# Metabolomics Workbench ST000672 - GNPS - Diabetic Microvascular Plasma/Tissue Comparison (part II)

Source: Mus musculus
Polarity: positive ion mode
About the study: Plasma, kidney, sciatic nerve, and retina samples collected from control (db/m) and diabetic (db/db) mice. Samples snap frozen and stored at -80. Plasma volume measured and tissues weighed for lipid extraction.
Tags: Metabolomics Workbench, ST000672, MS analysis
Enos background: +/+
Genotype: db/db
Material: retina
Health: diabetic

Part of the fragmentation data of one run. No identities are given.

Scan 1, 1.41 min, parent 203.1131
101.010 <1000>; 143.056 <956>; 82.999 <940>; 203.114 <366>; 143.036 <308>
102.090 <260>; 161.061 <163>; 102.965 <130>; 139.079 <101>; 125.022 <96>
143.013 <77>; 60.048 <33>

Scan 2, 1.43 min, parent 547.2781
530.376 <1000>; 547.277 <806>; 404.235 <114>; 184.072 <114>; 292.232 <99>
403.239 <83>; 291.235 <79>; 545.672 <76>; 133.084 <63>; 336.259 <63>
59.063 <60>; 529.392 <48>; 383.148 <45>; 177.113 <41>

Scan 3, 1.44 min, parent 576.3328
576.330 <1000>; 88.114 <248>; 496.423 <158>; 479.394 <46>; 574.507 <19>
559.401 <19>; 574.483 <12>; 533.229 <9>; 489.230 <9>; 447.254 <8>
88.078 <6>

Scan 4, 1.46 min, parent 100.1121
55.058 <1000>; 100.114 <913>; 83.087 <793>; 58.068 <38>; 53.042 <21>

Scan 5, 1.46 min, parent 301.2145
180.978 <1000>; 301.213 <542>; 214.154 <358>; 284.277 <154>; 88.115 <146>
241.033 <142>; 191.140 <134>; 284.164 <116>; 188.995 <110>; 133.104 <105>
135.090 <93>; 159.114 <86>; 283.204 <77>; 260.077 <74>

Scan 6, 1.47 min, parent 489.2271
489.228 <1000>; 105.072 <297>; 472.335 <266>; 478.333 <119>; 249.115 <107>
247.097 <64>; 368.874 <52>; 322.918 <49>; 265.106 <44>; 59.067 <42>
211.055 <20>

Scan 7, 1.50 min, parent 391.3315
149.023 <1000>; 391.333 <570>; 318.243 <216>; 167.033 <108>; 279.160 <90>
261.150 <31>; 308.164 <30>; 359.209 <28>; 71.089 <27>; 174.090 <24>
123.117 <22>; 283.137 <20>

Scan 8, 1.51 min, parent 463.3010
463.307 <1000>; 88.114 <193>; 446.342 <23>; 367.196 <20>; 119.085 <17>
446.108 <17>; 376.258 <16>; 383.320 <10>; 358.929 <10>; 101.119 <8>

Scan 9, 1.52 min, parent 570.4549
570.456 <1000>; 553.430 <305>; 510.208 <124>; 510.121 <88>; 371.222 <83>
425.134 <67>; 184.074 <63>; 133.083 <42>; 315.299 <29>; 553.477 <23>
465.385 <21>; 327.222 <18>; 553.386 <15>; 177.118 <13>

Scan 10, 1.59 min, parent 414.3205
271.155 <1000>; 397.293 <983>; 88.113 <918>; 121.065 <169>; 165.091 <160>
102.128 <157>; 209.117 <100>; 354.208 <92>; 89.059 <87>; 71.087 <69>
281.176 <55>; 133.088 <47>; 285.134 <41>; 85.107 <38>

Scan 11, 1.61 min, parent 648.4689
648.467 <1000>; 631.436 <182>; 305.242 <75>; 463.346 <50>; 133.085 <26>
491.281 <22>; 184.070 <20>; 89.058 <18>; 367.195 <17>; 177.110 <16>
551.446 <15>; 646.305 <14>; 261.220 <12>; 349.277 <10>

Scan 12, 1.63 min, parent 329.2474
98.984 <1000>; 174.991 <319>; 252.996 <294>; 251.000 <219>; 176.988 <199>
329.243 <125>; 268.253 <120>; 250.991 <108>; 102.132 <90>; 294.213 <84>
88.112 <76>; 80.975 <44>; 287.095 <41>; 269.221 <40>

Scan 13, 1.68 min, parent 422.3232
422.323 <1000>; 363.248 <489>; 405.284 <167>; 405.336 <76>; 88.111 <72>
327.041 <65>; 149.026 <64>; 258.030 <61>; 314.984 <58>; 387.290 <53>
377.323 <53>; 339.170 <50>; 315.023 <48>; 376.252 <42>

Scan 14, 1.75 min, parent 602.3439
602.351 <1000>; 503.246 <118>; 417.261 <56>; 100.115 <50>; 482.117 <41>
542.223 <39>; 119.084 <32>; 416.250 <30>; 544.339 <30>; 133.085 <27>
543.268 <26>; 540.152 <25>; 559.266 <20>; 355.073 <20>

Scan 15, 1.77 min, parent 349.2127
349.210 <1000>; 296.917 <48>; 332.293 <37>; 98.982 <32>; 332.003 <29>
314.932 <28>; 262.181 <26>; 331.148 <22>; 265.157 <13>; 59.062 <12>
244.886 <6>

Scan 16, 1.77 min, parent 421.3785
421.378 <1000>; 348.291 <149>; 257.004 <138>; 403.316 <120>; 282.247 <89>
300.987 <86>; 376.261 <64>; 386.347 <52>; 298.026 <46>; 356.077 <37>
314.006 <35>; 361.109 <25>; 352.153 <25>; 320.288 <24>

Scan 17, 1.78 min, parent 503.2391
459.177 <1000>; 443.129 <698>; 460.252 <609>; 343.190 <395>; 323.222 <340>
119.087 <207>; 154.935 <59>

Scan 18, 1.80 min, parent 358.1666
341.094 <1000>; 358.168 <635>; 256.962 <594>; 152.065 <86>; 300.288 <67>
228.081 <65>; 88.113 <60>; 341.166 <40>; 340.169 <40>; 166.064 <39>
297.978 <37>; 265.061 <35>; 247.045 <27>; 197.080 <24>

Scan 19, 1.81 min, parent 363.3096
363.305 <1000>; 251.044 <116>; 89.058 <86>; 183.069 <80>; 280.101 <61>
214.997 <54>; 198.995 <52>; 183.028 <49>; 149.032 <45>; 261.005 <44>
242.946 <43>; 242.975 <43>; 303.190 <32>; 262.134 <30>

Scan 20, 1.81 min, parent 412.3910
412.388 <1000>; 100.112 <617>; 88.115 <353>; 59.062 <143>; 325.281 <91>
196.113 <43>; 102.123 <31>; 228.186 <31>; 59.072 <20>; 102.130 <16>

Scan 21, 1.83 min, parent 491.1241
491.125 <1000>; 260.150 <192>; 449.117 <112>; 245.131 <68>; 219.113 <45>
450.085 <43>; 203.116 <25>; 373.084 <23>; 217.099 <21>; 218.106 <20>
202.123 <19>; 217.134 <16>; 190.095 <15>; 186.090 <14>

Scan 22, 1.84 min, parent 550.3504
550.348 <1000>; 184.073 <507>; 492.131 <141>; 402.191 <24>; 491.114 <21>
124.998 <18>; 450.129 <15>; 533.318 <14>; 532.458 <11>; 490.154 <11>
59.064 <11>

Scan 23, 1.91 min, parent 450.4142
450.414 <1000>; 88.114 <521>; 59.065 <197>; 433.186 <80>; 433.220 <67>
367.241 <49>; 363.236 <49>; 433.330 <45>; 265.120 <42>; 283.260 <32>
349.219 <24>; 307.167 <23>; 102.131 <22>; 245.097 <20>

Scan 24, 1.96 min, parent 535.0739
535.075 <1000>; 260.152 <207>; 518.260 <137>; 493.065 <117>; 245.128 <86>
494.040 <64>; 219.111 <53>; 476.270 <52>; 475.277 <45>; 414.948 <38>
203.117 <31>; 256.967 <27>; 201.113 <26>; 217.132 <23>

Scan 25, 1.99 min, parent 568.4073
510.355 <1000>; 568.406 <154>; 184.073 <119>; 492.341 <61>; 104.108 <28>

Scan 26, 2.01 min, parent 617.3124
532.335 <1000>; 617.314 <837>; 473.263 <416>; 104.107 <34>

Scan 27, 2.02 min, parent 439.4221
439.423 <1000>; 267.285 <892>; 88.114 <785>; 285.293 <632>; 422.347 <329>
421.297 <329>; 239.154 <220>; 422.364 <220>; 266.280 <204>; 59.064 <155>
254.087 <114>; 365.249 <102>; 84.084 <98>; 214.953 <78>

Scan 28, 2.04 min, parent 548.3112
548.310 <1000>; 531.271 <143>; 489.239 <133>; 104.108 <34>; 119.087 <33>
492.276 <25>; 184.073 <13>; 263.130 <12>; 530.359 <12>; 397.201 <12>
411.180 <11>; 133.065 <11>; 433.198 <9>; 162.947 <8>

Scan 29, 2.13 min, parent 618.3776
558.447 <1000>; 618.381 <933>; 88.113 <214>; 576.461 <174>; 557.428 <99>
533.342 <59>; 559.214 <47>; 454.225 <42>; 498.195 <25>; 477.344 <21>

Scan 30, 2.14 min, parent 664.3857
664.382 <1000>; 647.355 <587>; 535.230 <120>; 517.229 <64>; 527.307 <44>
295.118 <42>; 105.070 <25>; 265.103 <25>; 184.069 <21>; 259.164 <18>
351.187 <18>; 407.245 <17>; 295.194 <17>; 573.281 <14>

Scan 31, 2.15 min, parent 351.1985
310.171 <1000>; 351.195 <226>; 308.154 <149>; 196.149 <89>; 309.185 <75>
298.919 <73>; 267.145 <69>; 253.148 <51>; 138.030 <50>; 234.116 <49>
334.184 <39>; 127.088 <36>; 238.075 <33>

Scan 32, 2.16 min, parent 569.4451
511.362 <1000>; 468.159 <425>; 184.074 <424>; 510.360 <195>; 509.285 <166>
451.144 <110>; 449.240 <110>; 493.341 <106>; 491.170 <96>; 119.084 <94>
509.142 <78>; 509.371 <78>; 313.177 <77>; 386.307 <68>

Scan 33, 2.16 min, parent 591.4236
533.337 <1000>; 532.263 <666>; 456.258 <514>; 59.063 <394>; 573.406 <346>
531.397 <333>; 301.230 <250>; 573.428 <231>; 533.363 <222>; 301.214 <125>
573.210 <115>

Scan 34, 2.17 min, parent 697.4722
697.471 <1000>; 577.429 <658>; 367.194 <591>; 637.413 <229>; 441.229 <216>
617.454 <150>; 637.498 <127>; 637.303 <121>; 595.451 <94>; 655.489 <61>
619.345 <56>; 635.466 <51>; 575.424 <50>; 574.419 <50>

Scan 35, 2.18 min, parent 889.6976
829.641 <1000>; 847.656 <135>; 633.425 <119>; 573.415 <61>

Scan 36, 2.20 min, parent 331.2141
295.195 <1000>; 314.147 <785>; 98.984 <534>; 150.028 <429>; 149.023 <393>
91.054 <309>; 254.992 <259>; 252.995 <258>; 176.989 <194>; 206.095 <192>
92.060 <167>; 268.258 <139>; 174.989 <128>; 59.066 <84>

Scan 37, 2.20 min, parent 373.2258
295.193 <1000>; 355.219 <203>; 355.242 <85>; 356.278 <56>; 313.206 <41>
284.277 <36>; 283.260 <31>; 263.230 <30>; 338.269 <28>; 313.179 <27>
356.142 <23>

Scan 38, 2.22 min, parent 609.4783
295.194 <1000>; 551.435 <809>; 510.349 <89>; 592.377 <81>; 353.242 <78>
353.222 <61>; 489.238 <53>; 311.184 <49>; 573.438 <41>; 549.430 <36>
395.402 <34>; 549.239 <32>; 329.167 <25>; 184.070 <23>

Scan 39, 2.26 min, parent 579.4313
579.431 <1000>; 301.212 <576>; 519.203 <72>; 323.217 <36>; 519.272 <35>
459.172 <28>; 300.263 <26>; 438.331 <24>; 519.308 <21>; 537.225 <19>
519.159 <19>; 295.197 <18>; 459.129 <18>; 197.080 <17>

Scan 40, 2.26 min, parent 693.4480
573.416 <1000>; 633.427 <404>; 693.451 <322>; 377.200 <66>; 651.427 <34>
591.426 <34>; 649.434 <33>

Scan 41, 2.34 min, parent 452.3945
452.390 <1000>; 239.149 <451>; 435.368 <379>; 310.164 <140>; 417.329 <139>
434.300 <121>; 89.062 <104>; 365.223 <100>; 435.346 <85>; 88.114 <78>
353.328 <73>; 133.087 <72>; 392.185 <69>; 399.322 <58>

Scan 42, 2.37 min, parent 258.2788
258.280 <1000>; 98.976 <355>; 241.219 <197>; 88.114 <191>; 100.110 <118>
223.173 <117>; 91.063 <112>; 241.124 <102>; 241.181 <81>; 223.135 <78>
157.017 <71>; 58.069 <70>; 163.078 <67>; 241.132 <61>

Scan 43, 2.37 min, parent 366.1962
279.092 <1000>; 88.115 <398>; 366.191 <193>; 201.045 <166>; 349.294 <144>
307.275 <128>; 223.112 <82>; 283.152 <55>; 102.125 <52>; 306.231 <51>
306.177 <38>; 306.254 <38>; 289.263 <37>; 278.210 <37>

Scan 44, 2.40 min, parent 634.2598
634.265 <1000>; 533.350 <302>; 88.113 <297>; 184.070 <225>; 459.310 <140>
589.355 <127>; 571.341 <125>; 395.404 <104>; 493.405 <58>

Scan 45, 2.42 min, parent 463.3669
463.364 <1000>; 403.215 <938>; 88.112 <129>; 430.090 <49>; 342.976 <43>
404.227 <42>; 446.122 <42>; 405.222 <39>; 342.025 <39>; 326.042 <30>
313.023 <30>; 361.184 <28>; 446.179 <28>; 207.025 <27>

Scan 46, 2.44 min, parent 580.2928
520.269 <1000>; 459.219 <639>; 580.294 <344>; 439.341 <112>; 519.232 <69>
477.228 <59>; 519.161 <42>; 403.189 <40>; 192.956 <33>; 513.226 <29>
538.292 <26>; 323.223 <22>; 520.214 <21>; 517.153 <21>

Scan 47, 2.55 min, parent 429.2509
429.248 <1000>; 295.193 <676>; 85.030 <130>; 370.284 <127>; 370.306 <99>
295.219 <86>; 313.197 <78>; 272.157 <78>; 86.029 <76>; 309.211 <66>
88.116 <53>; 412.170 <51>; 383.328 <49>; 369.232 <47>

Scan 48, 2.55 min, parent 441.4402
321.209 <1000>; 383.313 <351>; 381.231 <175>; 88.114 <143>; 441.437 <141>
424.322 <123>; 88.105 <105>; 172.942 <79>; 59.063 <69>; 339.203 <55>

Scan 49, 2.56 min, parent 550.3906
184.072 <1000>; 532.371 <625>; 104.108 <176>; 509.221 <135>; 100.114 <112>
490.186 <99>; 88.109 <70>; 86.095 <70>; 184.102 <61>

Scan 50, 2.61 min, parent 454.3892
454.390 <1000>; 413.263 <118>; 437.380 <39>; 85.030 <23>; 437.415 <22>
437.346 <18>; 88.114 <16>; 395.323 <13>; 301.135 <11>; 102.129 <10>
100.112 <10>; 289.992 <9>; 353.255 <7>; 269.176 <6>

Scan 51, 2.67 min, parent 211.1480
169.099 <1000>; 88.115 <644>; 154.080 <559>; 105.034 <417>; 149.057 <340>
155.088 <267>; 149.066 <262>; 170.110 <224>; 165.068 <220>; 151.059 <211>
127.053 <145>; 105.066 <132>; 51.032 <61>; 183.128 <58>

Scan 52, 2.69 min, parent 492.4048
475.295 <1000>; 363.172 <878>; 102.129 <651>; 492.402 <624>; 419.236 <603>
307.107 <398>; 251.044 <121>; 433.269 <112>; 432.214 <87>; 383.030 <82>
409.206 <79>; 295.190 <75>; 88.112 <74>; 325.214 <59>

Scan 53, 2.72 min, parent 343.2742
284.267 <1000>; 59.062 <693>; 343.272 <324>; 256.168 <196>; 326.172 <177>
283.289 <165>; 163.075 <146>; 88.114 <128>; 283.272 <124>; 282.972 <110>
162.979 <104>; 283.259 <83>; 105.030 <50>; 98.979 <33>

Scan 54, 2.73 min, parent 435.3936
435.395 <1000>; 362.309 <164>; 88.113 <61>; 352.191 <53>; 123.117 <41>
334.304 <26>; 387.214 <20>; 375.236 <12>; 352.229 <11>; 321.143 <11>
296.264 <10>; 400.341 <9>; 375.188 <9>; 198.127 <9>

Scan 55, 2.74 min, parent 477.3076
477.301 <1000>; 59.064 <154>; 102.127 <106>; 387.224 <94>; 394.242 <68>
416.990 <56>; 294.904 <47>; 294.880 <35>; 294.946 <35>; 440.884 <29>
398.999 <27>; 165.026 <26>; 442.321 <14>

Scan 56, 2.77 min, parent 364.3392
347.316 <1000>; 151.097 <241>; 89.061 <118>; 329.254 <73>; 88.113 <65>
133.088 <56>; 57.073 <39>; 285.279 <39>; 290.277 <38>; 323.215 <33>
329.281 <27>; 304.169 <24>; 280.143 <23>; 263.145 <21>

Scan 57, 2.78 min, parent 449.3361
449.338 <1000>; 59.063 <315>; 376.315 <63>; 329.007 <44>; 366.174 <40>
300.985 <37>; 389.347 <36>; 432.267 <25>; 432.304 <22>; 328.907 <19>
431.190 <19>; 414.350 <18>; 368.342 <17>; 350.334 <17>

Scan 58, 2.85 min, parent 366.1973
279.094 <1000>; 366.203 <403>; 88.113 <390>; 201.046 <96>; 349.290 <50>
282.180 <42>; 314.924 <36>; 223.109 <35>; 331.950 <34>; 181.066 <31>
348.321 <22>

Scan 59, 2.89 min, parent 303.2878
88.115 <1000>; 138.967 <469>; 181.014 <378>; 199.027 <314>; 286.159 <297>
59.064 <247>; 261.134 <246>; 89.115 <238>; 202.069 <200>; 98.977 <192>
242.989 <164>; 243.053 <164>; 243.082 <164>; 219.124 <156>

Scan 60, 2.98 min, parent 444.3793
444.379 <1000>; 59.063 <249>; 324.230 <117>; 185.117 <65>; 315.178 <58>
427.309 <53>; 427.373 <37>; 399.249 <30>; 384.249 <30>; 310.213 <23>
100.115 <18>; 323.239 <17>; 203.129 <17>; 384.281 <17>
